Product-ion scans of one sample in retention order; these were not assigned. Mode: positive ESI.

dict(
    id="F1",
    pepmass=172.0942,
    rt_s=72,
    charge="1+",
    peaks=[
    (75.942,5),
    (89.940,9),
    (94.032,27),
    (105.075,4),
    (107.950,5),
    (125.961,7),
    (130.966,13),
    (148.977,36),
    (172.094,100)
]
)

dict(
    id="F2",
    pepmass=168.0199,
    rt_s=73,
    peaks=[
    (61.011,25),
    (62.019,11),
    (62.991,57),
    (72.938,6),
    (78.014,100),
    (79.022,42),
    (80.010,5),
    (90.948,7),
    (99.011,6),
    (108.016,51),
    (114.986,14),
    (123.992,15),
    (129.013,10),
    (131.007,8),
    (134.919,13),
    (134.956,42),
    (136.952,5),
    (138.018,36),
    (144.988,22),
    (150.951,41),
    (152.930,8),
    (152.967,23)
]
)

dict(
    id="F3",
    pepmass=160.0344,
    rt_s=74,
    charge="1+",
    peaks=[
    (63.998,5),
    (72.082,6),
    (79.022,82),
    (80.021,19),
    (80.025,70),
    (81.017,100),
    (82.021,61),
    (108.996,4),
    (116.005,10),
    (118.002,15)
]
)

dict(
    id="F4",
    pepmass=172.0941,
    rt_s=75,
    peaks=[
    (89.940,11),
    (94.032,23),
    (107.951,8),
    (130.966,18),
    (148.977,40),
    (172.094,100)
]
)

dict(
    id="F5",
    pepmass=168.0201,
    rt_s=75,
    peaks=[
    (61.011,25),
    (62.019,11),
    (62.990,68),
    (71.930,5),
    (72.938,4),
    (78.014,100),
    (79.022,43),
    (80.009,5),
    (99.011,8),
    (108.016,63),
    (114.986,19),
    (123.991,17),
    (129.013,9),
    (131.007,5),
    (134.919,21),
    (134.956,45),
    (138.018,29),
    (144.988,18),
    (145.985,5),
    (150.951,38),
    (152.930,9),
    (152.966,23)
]
)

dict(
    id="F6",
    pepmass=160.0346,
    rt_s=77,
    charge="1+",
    peaks=[
    (72.081,5),
    (79.022,74),
    (80.021,20),
    (80.025,59),
    (81.017,100),
    (82.021,69),
    (107.000,5),
    (108.996,5),
    (116.005,10),
    (118.002,10)
]
)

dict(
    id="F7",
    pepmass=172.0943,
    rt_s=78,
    peaks=[
    (59.909,4),
    (89.940,11),
    (94.032,19),
    (107.950,8),
    (125.961,8),
    (130.966,15),
    (148.977,44),
    (150.013,4),
    (172.094,100)
]
)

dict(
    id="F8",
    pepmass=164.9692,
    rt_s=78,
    peaks=[
    (61.011,6),
    (62.019,61),
    (79.022,82),
    (84.960,47),
    (90.940,4),
    (102.970,5),
    (114.986,100),
    (120.987,5),
    (123.991,77),
    (134.920,24),
    (144.987,33),
    (150.951,33),
    (152.930,7)
]
)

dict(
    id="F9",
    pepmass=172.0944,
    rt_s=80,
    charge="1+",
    peaks=[
    (62.892,3),
    (89.940,16),
    (94.032,15),
    (107.951,9),
    (125.961,9),
    (130.966,10),
    (146.962,5),
    (148.977,40),
    (172.094,100)
]
)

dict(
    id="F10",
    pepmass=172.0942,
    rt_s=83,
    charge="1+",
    peaks=[
    (56.913,4),
    (71.929,5),
    (89.940,19),
    (94.032,28),
    (107.951,9),
    (119.086,4),
    (125.961,11),
    (130.966,21),
    (134.127,5),
    (148.977,59),
    (150.013,9),
    (172.094,100)
]
)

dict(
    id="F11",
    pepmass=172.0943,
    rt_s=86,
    peaks=[
    (66.983,4),
    (67.055,6),
    (72.938,6),
    (89.940,16),
    (94.032,28),
    (107.950,15),
    (122.019,6),
    (125.961,7),
    (130.966,23),
    (148.977,59),
    (172.094,100)
]
)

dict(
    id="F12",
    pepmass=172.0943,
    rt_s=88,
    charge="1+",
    peaks=[
    (89.940,18),
    (94.032,29),
    (107.951,12),
    (125.961,7),
    (128.951,6),
    (130.966,15),
    (146.961,5),
    (148.977,56),
    (150.014,10),
    (172.094,100)
]
)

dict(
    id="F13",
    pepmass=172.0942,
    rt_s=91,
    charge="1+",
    peaks=[
    (56.923,4),
    (71.930,7),
    (84.960,6),
    (89.940,14),
    (94.032,17),
    (107.951,12),
    (122.019,6),
    (125.961,9),
    (130.966,20),
    (148.977,63),
    (150.014,7),
    (172.094,100)
]
)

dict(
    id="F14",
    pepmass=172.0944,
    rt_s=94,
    peaks=[
    (50.910,3),
    (89.940,19),
    (94.032,24),
    (107.950,9),
    (125.961,10),
    (130.966,23),
    (148.977,70),
    (150.014,9),
    (172.094,100)
]
)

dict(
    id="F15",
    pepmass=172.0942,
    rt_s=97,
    peaks=[
    (72.938,5),
    (89.940,19),
    (94.032,23),
    (107.951,14),
    (125.960,9),
    (130.966,22),
    (146.961,4),
    (148.977,50),
    (150.014,13),
    (172.094,100)
]
)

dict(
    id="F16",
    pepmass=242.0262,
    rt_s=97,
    peaks=[
    (56.965,4),
    (79.022,8),
    (84.960,100),
    (85.963,17),
    (102.970,5),
    (124.077,5),
    (138.120,4),
    (162.973,21),
    (163.977,23),
    (180.984,46),
    (181.987,54),
    (199.995,4)
]
)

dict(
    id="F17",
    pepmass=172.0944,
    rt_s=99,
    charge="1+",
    peaks=[
    (89.940,15),
    (94.032,22),
    (107.950,15),
    (125.960,4),
    (130.967,26),
    (148.977,60),
    (150.014,7),
    (172.094,100)
]
)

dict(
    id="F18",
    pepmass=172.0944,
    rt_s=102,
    peaks=[
    (66.981,3),
    (71.930,8),
    (84.960,6),
    (89.940,19),
    (94.032,21),
    (107.950,12),
    (125.961,12),
    (130.966,21),
    (148.977,66),
    (150.015,5),
    (172.094,100)
]
)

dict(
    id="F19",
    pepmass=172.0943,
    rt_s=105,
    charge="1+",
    peaks=[
    (54.062,4),
    (71.930,6),
    (80.907,4),
    (84.960,5),
    (89.940,12),
    (93.080,4),
    (94.032,24),
    (96.962,4),
    (107.950,13),
    (122.020,5),
    (125.961,9),
    (130.966,25),
    (146.961,5),
    (148.977,63),
    (150.014,11),
    (172.094,100)
]
)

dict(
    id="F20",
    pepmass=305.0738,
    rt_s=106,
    peaks=[
    (56.966,6),
    (97.859,6),
    (131.026,6),
    (171.033,13),
    (209.048,10),
    (219.089,7),
    (227.059,53),
    (245.069,100),
    (263.079,45),
    (305.072,19)
]
)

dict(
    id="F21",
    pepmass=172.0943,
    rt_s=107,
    peaks=[
    (53.016,3),
    (62.952,3),
    (89.940,17),
    (94.032,21),
    (107.950,12),
    (122.019,4),
    (125.961,9),
    (130.966,22),
    (148.977,59),
    (150.014,12),
    (172.094,100)
]
)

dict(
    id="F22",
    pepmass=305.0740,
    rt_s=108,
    peaks=[
    (227.059,45),
    (232.037,37),
    (233.044,60),
    (245.069,100),
    (247.059,99),
    (251.055,49),
    (259.061,13),
    (263.080,66),
    (287.090,11)
]
)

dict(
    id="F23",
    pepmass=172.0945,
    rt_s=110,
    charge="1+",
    peaks=[
    (54.992,3),
    (56.983,3),
    (71.930,5),
    (89.940,11),
    (92.004,4),
    (94.032,18),
    (107.950,13),
    (122.019,5),
    (125.961,10),
    (130.966,23),
    (148.977,60),
    (150.014,11),
    (172.094,100)
]
)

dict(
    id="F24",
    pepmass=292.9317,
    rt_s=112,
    peaks=[
    (59.050,19),
    (79.021,5),
    (84.960,14),
    (158.927,8),
    (189.053,8),
    (196.924,4),
    (204.932,6),
    (214.916,6),
    (217.049,100),
    (221.043,10),
    (232.927,14),
    (250.938,20),
    (275.093,9)
]
)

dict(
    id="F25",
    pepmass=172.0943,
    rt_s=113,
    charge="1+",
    peaks=[
    (71.930,6),
    (76.943,3),
    (84.960,4),
    (89.940,17),
    (94.032,21),
    (107.950,12),
    (122.019,6),
    (125.961,12),
    (128.951,5),
    (130.966,21),
    (148.977,68),
    (150.013,4),
    (172.094,100)
]
)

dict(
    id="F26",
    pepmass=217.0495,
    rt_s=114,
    peaks=[
    (61.011,11),
    (119.890,5),
    (139.001,6),
    (157.011,100),
    (181.123,5),
    (217.049,61)
]
)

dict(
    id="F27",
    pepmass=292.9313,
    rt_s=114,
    peaks=[
    (50.044,5),
    (51.905,5),
    (52.956,6),
    (84.960,12),
    (101.003,10),
    (148.100,7),
    (158.928,17),
    (204.933,12),
    (205.049,78),
    (206.053,12),
    (217.049,49),
    (231.066,6),
    (232.068,15),
    (232.928,25),
    (250.938,15),
    (275.091,100)
]
)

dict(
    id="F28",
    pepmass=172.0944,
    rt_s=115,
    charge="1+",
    peaks=[
    (50.027,2),
    (84.960,4),
    (89.940,14),
    (92.011,5),
    (94.032,28),
    (107.950,12),
    (122.019,5),
    (125.961,9),
    (130.966,26),
    (146.961,4),
    (148.977,57),
    (150.014,6),
    (172.094,100)
]
)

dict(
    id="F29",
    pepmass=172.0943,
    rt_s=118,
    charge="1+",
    peaks=[
    (72.045,3),
    (72.938,5),
    (89.940,18),
    (94.032,21),
    (107.132,5),
    (107.950,13),
    (122.019,7),
    (125.961,13),
    (130.966,21),
    (148.977,66),
    (150.014,12),
    (172.094,100)
]
)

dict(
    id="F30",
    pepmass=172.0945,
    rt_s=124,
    peaks=[
    (72.937,4),
    (84.960,5),
    (89.940,17),
    (94.032,17),
    (107.951,11),
    (122.019,6),
    (125.961,10),
    (128.951,4),
    (130.967,23),
    (148.977,57),
    (150.014,8),
    (172.094,100)
]
)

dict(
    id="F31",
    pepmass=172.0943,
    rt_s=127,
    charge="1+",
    peaks=[
    (70.896,4),
    (71.929,4),
    (72.045,4),
    (84.960,6),
    (89.940,18),
    (94.032,24),
    (107.950,14),
    (122.019,7),
    (125.961,7),
    (130.966,29),
    (148.977,62),
    (150.014,13),
    (172.094,100)
]
)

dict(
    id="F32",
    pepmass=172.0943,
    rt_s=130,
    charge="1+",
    peaks=[
    (57.976,3),
    (60.985,3),
    (64.071,3),
    (65.967,3),
    (71.930,5),
    (72.938,4),
    (84.960,7),
    (89.940,16),
    (94.032,19),
    (107.950,12),
    (122.019,5),
    (125.961,9),
    (130.966,23),
    (148.977,60),
    (150.015,7),
    (172.094,100)
]
)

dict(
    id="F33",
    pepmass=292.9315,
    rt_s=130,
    peaks=[
    (84.960,7),
    (158.927,7),
    (204.932,4),
    (205.049,5),
    (219.028,5),
    (221.044,100),
    (232.927,20),
    (247.096,7),
    (250.939,12),
    (275.091,11)
]
)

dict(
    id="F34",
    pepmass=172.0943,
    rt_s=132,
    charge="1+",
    peaks=[
    (72.938,5),
    (84.960,8),
    (89.940,16),
    (92.005,4),
    (94.032,22),
    (103.021,4),
    (107.950,16),
    (122.019,7),
    (125.961,11),
    (130.966,21),
    (148.977,68),
    (150.014,11),
    (172.094,100)
]
)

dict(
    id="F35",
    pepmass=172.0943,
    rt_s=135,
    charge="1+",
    peaks=[
    (84.960,5),
    (89.940,17),
    (94.032,26),
    (99.003,4),
    (107.951,16),
    (122.019,8),
    (125.961,12),
    (130.966,29),
    (148.977,71),
    (150.014,13),
    (172.094,100)
]
)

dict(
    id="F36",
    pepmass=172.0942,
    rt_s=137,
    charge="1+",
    peaks=[
    (71.930,6),
    (84.960,7),
    (89.071,5),
    (89.940,23),
    (94.032,26),
    (107.951,13),
    (122.019,11),
    (125.961,7),
    (128.950,4),
    (130.966,24),
    (148.977,73),
    (150.014,14),
    (172.094,100)
]
)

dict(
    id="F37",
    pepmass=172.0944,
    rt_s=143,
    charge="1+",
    peaks=[
    (59.991,3),
    (70.089,3),
    (71.930,4),
    (84.961,3),
    (87.944,3),
    (89.940,18),
    (94.032,23),
    (96.968,3),
    (107.950,11),
    (122.020,6),
    (125.961,11),
    (128.951,5),
    (130.966,18),
    (146.961,4),
    (148.977,64),
    (150.014,14),
    (163.039,8),
    (172.094,100)
]
)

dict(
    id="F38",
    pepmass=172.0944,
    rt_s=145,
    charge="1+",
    peaks=[
    (61.896,3),
    (71.930,6),
    (84.960,6),
    (89.940,17),
    (92.874,3),
    (94.032,20),
    (105.935,3),
    (107.950,14),
    (118.152,3),
    (122.019,7),
    (125.961,9),
    (128.975,3),
    (130.966,28),
    (141.096,3),
    (148.977,57),
    (150.014,14),
    (172.094,100)
]
)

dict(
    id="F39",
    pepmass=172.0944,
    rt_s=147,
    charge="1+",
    peaks=[
    (55.956,3),
    (71.930,5),
    (75.971,3),
    (82.876,3),
    (84.960,4),
    (89.940,15),
    (94.032,15),
    (107.950,8),
    (122.019,7),
    (125.961,9),
    (128.950,5),
    (130.966,20),
    (148.977,65),
    (150.014,11),
    (172.094,100)
]
)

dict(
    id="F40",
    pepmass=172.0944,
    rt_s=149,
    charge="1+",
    peaks=[
    (72.938,5),
    (84.960,8),
    (87.877,3),
    (89.940,19),
    (94.032,21),
    (107.950,13),
    (122.019,9),
    (125.961,13),
    (130.966,20),
    (148.977,71),
    (150.014,20),
    (172.094,100)
]
)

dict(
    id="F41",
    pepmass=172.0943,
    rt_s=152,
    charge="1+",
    peaks=[
    (72.937,3),
    (84.096,2),
    (89.940,11),
    (91.906,3),
    (94.032,13),
    (107.950,11),
    (122.019,3),
    (125.961,7),
    (130.966,17),
    (148.977,42),
    (150.014,12),
    (172.094,100)
]
)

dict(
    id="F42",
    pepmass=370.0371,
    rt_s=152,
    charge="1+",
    peaks=[
    (92.005,4),
    (222.968,5),
    (232.927,7),
    (250.937,6),
    (279.210,5),
    (283.003,6),
    (291.076,5),
    (301.014,21),
    (302.994,6),
    (311.000,11),
    (314.996,6),
    (329.010,100),
    (342.989,67),
    (347.022,26),
    (370.037,68)
]
)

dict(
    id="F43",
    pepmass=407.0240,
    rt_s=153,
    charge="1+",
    peaks=[
    (219.999,3),
    (222.968,5),
    (283.003,5),
    (288.981,3),
    (299.001,5),
    (300.982,5),
    (301.015,31),
    (302.994,4),
    (311.000,9),
    (314.994,9),
    (319.026,6),
    (326.349,4),
    (329.010,45),
    (342.990,38),
    (347.021,12),
    (392.003,4),
    (407.024,100)
]
)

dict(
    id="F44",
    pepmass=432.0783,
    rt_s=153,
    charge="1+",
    peaks=[
    (285.043,4),
    (295.029,8),
    (303.053,9),
    (313.037,34),
    (331.048,100),
    (349.059,41),
    (367.070,4),
    (391.051,28),
    (409.062,37)
]
)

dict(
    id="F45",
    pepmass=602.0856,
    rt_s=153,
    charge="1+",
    peaks=[
    (92.010,5),
    (92.083,2),
    (119.895,2),
    (256.074,4),
    (288.978,3),
    (297.991,3),
    (299.000,3),
    (302.995,4),
    (313.987,4),
    (314.994,12),
    (317.010,3),
    (328.001,3),
    (329.011,3),
    (335.021,2),
    (342.992,3),
    (344.999,2),
    (347.023,2),
    (543.072,3),
    (545.052,2),
    (571.068,21),
    (584.073,3),
    (602.086,100)
]
)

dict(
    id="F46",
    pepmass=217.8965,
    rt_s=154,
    peaks=[
    (56.965,16),
    (79.022,17),
    (81.017,6),
    (86.096,4),
    (97.992,5),
    (132.015,7),
    (140.012,5),
    (141.020,9),
    (149.017,9),
    (152.012,20),
    (152.031,5),
    (157.023,4),
    (161.018,22),
    (161.036,9),
    (166.028,55),
    (175.033,100),
    (184.038,8)
]
)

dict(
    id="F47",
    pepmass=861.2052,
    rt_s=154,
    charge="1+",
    peaks=[
    (285.043,6),
    (303.053,11),
    (313.037,35),
    (319.048,9),
    (331.048,100),
    (349.059,46),
    (367.070,10),
    (587.121,76),
    (605.131,7)
]
)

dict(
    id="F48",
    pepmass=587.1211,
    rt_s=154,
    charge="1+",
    peaks=[
    (295.026,13),
    (303.053,19),
    (313.037,33),
    (331.048,100),
    (349.059,42),
    (587.120,84)
]
)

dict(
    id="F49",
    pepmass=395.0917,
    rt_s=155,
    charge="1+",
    peaks=[
    (295.025,4),
    (303.054,4),
    (313.038,28),
    (317.059,6),
    (331.048,100),
    (349.059,71),
    (367.071,11)
]
)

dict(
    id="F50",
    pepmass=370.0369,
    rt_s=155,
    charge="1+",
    peaks=[
    (222.969,5),
    (232.928,7),
    (250.938,5),
    (290.994,5),
    (301.015,27),
    (311.000,5),
    (314.994,10),
    (319.025,6),
    (329.010,100),
    (342.990,40),
    (347.020,21),
    (370.036,53)
]
)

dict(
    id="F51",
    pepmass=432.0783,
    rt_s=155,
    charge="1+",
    peaks=[
    (295.028,6),
    (303.053,7),
    (313.038,33),
    (331.048,100),
    (349.059,42),
    (367.072,7),
    (391.051,22),
    (409.062,44)
]
)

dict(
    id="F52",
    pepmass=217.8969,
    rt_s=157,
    peaks=[
    (55.903,7),
    (56.965,15),
    (79.022,23),
    (86.097,16),
    (92.004,9),
    (132.960,11),
    (139.964,8),
    (141.020,7),
    (148.955,9),
    (152.012,28),
    (157.011,24),
    (161.017,23),
    (161.036,14),
    (166.028,61),
    (175.033,100),
    (176.950,8),
    (194.963,10)
]
)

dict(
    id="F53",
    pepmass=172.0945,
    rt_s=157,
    peaks=[
    (71.930,3),
    (84.960,4),
    (89.940,21),
    (94.032,21),
    (107.951,16),
    (108.078,3),
    (109.963,3),
    (115.974,3),
    (118.991,3),
    (122.019,11),
    (125.961,10),
    (130.966,23),
    (148.977,62),
    (150.014,15),
    (172.094,100)
]
)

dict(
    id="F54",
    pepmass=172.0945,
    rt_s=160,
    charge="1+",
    peaks=[
    (62.997,3),
    (71.930,3),
    (84.960,5),
    (89.940,16),
    (92.010,4),
    (94.032,15),
    (107.951,10),
    (122.019,7),
    (125.961,10),
    (130.966,24),
    (142.130,4),
    (148.977,58),
    (150.014,12),
    (172.094,100)
]
)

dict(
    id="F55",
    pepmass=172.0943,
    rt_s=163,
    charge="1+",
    peaks=[
    (53.900,3),
    (55.970,3),
    (71.930,3),
    (84.960,4),
    (89.940,24),
    (94.032,20),
    (107.950,13),
    (112.897,3),
    (122.019,8),
    (125.961,8),
    (128.951,4),
    (130.966,24),
    (138.889,3),
    (148.977,63),
    (150.014,14),
    (172.094,100)
]
)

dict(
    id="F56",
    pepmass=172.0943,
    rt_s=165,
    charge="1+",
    peaks=[
    (74.938,3),
    (84.960,5),
    (89.940,16),
    (92.004,3),
    (94.032,21),
    (107.950,13),
    (109.151,3),
    (122.019,6),
    (125.961,8),
    (128.951,4),
    (130.966,19),
    (146.961,3),
    (148.977,65),
    (150.014,15),
    (150.182,4),
    (172.094,100)
]
)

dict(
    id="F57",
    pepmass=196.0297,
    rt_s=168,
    peaks=[
    (55.935,38),
    (61.011,74),
    (62.019,25),
    (71.930,28),
    (72.938,42),
    (79.022,38),
    (87.907,18),
    (90.948,83),
    (105.917,44),
    (108.959,14),
    (117.917,21),
    (118.925,100),
    (124.935,14),
    (133.948,15),
    (135.928,27),
    (136.935,58),
    (151.959,51),
    (153.938,17),
    (163.038,12),
    (164.042,40),
    (166.028,24),
    (175.033,12)
]
)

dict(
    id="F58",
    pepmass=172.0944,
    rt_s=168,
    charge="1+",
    peaks=[
    (71.930,3),
    (72.938,4),
    (84.960,4),
    (89.940,19),
    (89.945,4),
    (94.032,25),
    (107.950,14),
    (122.019,11),
    (125.961,10),
    (130.966,19),
    (148.977,73),
    (150.014,25),
    (172.094,100)
]
)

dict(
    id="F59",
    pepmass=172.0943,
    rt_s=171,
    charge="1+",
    peaks=[
    (84.960,3),
    (89.940,18),
    (94.032,18),
    (107.950,12),
    (122.019,7),
    (125.961,8),
    (128.951,4),
    (130.966,21),
    (148.977,62),
    (150.014,15),
    (172.094,100)
]
)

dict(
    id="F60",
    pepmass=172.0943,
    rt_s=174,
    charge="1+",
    peaks=[
    (55.935,3),
    (89.940,18),
    (94.033,20),
    (107.950,14),
    (122.018,8),
    (123.933,3),
    (125.961,12),
    (130.966,25),
    (148.977,71),
    (150.014,16),
    (172.094,100)
]
)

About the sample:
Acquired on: LTQ Orbitrap
Preparation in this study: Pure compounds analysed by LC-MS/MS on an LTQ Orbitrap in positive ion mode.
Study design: A set of pure natural compounds isolated from various plant species by a company, run as standards for MS/MS spectral library building. No experimental comparison is designed.
Run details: material: pure plant-isolated natural compound; method: LTQ Orbitrap, positive mode; run type: standard
Project: MSMS-Chooser-[PF078-Stds-01]
MassIVE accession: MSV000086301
